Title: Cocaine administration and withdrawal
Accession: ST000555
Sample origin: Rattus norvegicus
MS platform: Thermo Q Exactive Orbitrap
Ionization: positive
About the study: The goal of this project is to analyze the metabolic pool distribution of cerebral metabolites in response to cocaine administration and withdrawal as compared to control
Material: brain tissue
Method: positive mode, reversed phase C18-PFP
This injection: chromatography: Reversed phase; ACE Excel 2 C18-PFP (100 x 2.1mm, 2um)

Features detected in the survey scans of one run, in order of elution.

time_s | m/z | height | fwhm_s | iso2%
57 | 684.0 | 3.6e5 | 2 | 11
57 | 130.7 | 1.9e5 | 2 | -
58 | 784.0 | 9.0e5 | 2 | 10
58 | 234.3 | 3.7e5 | 2 | -
58 | 209.8 | 3.2e5 | 3 | -
59 | 118.2 | 5.6e7 | 2 | -
59 | 234.9 | 1.4e6 | 3 | 2
59 | 146.1 | 8.9e5 | 3 | -
59 | 244.0 | 4.5e5 | 2 | -
62 | 130.1 | 1.1e6 | 2 | -
62 | 217.2 | 1.8e5 | 2 | -
62 | 113.1 | 4.2e5 | 2 | -
62 | 104.2 | 2.8e5 | 2 | -
63 | 189.1 | 2.4e5 | 2 | -
63 | 828.9 | 1.1e6 | 4 | 13
63 | 846.0 | 4.7e5 | 4 | 13
63 | 828.2 | 3.1e5 | 2 | -
63 | 324.0 | 1.8e5 | 2 | -
65 | 256.1 | 1.8e5 | 2 | 6
65 | 170.1 | 8.6e6 | 2 | 1
65 | 338.8 | 1.7e5 | 2 | -
66 | 998.0 | 3.7e5 | 3 | -
66 | 130.2 | 3.0e5 | 2 | -
67 | 169.1 | 1.5e6 | 2 | -
67 | 336.9 | 5.5e5 | 2 | -
67 | 672.4 | 3.8e5 | 1 | -
67 | 185.1 | 1.8e5 | 2 | -
67 | 124.1 | 1.3e6 | 1 | -
68 | 504.4 | 2.2e5 | 3 | 5
68 | 153.1 | 2.4e7 | 1 | 4
68 | 304.8 | 1.9e5 | 1 | 9
69 | 150.1 | 7.1e6 | 2 | -
69 | 198.1 | 3.6e5 | 2 | -
69 | 990.9 | 4.3e5 | 4 | -
69 | 280.1 | 4.8e6 | 2 | 6
69 | 137.1 | 1.8e6 | 2 | -
69 | 149.0 | 1.2e6 | 3 | -
69 | 123.1 | 3.9e5 | 2 | -
69 | 230.1 | 2.8e5 | 1 | 6
69 | 247.2 | 1.6e5 | 1 | -
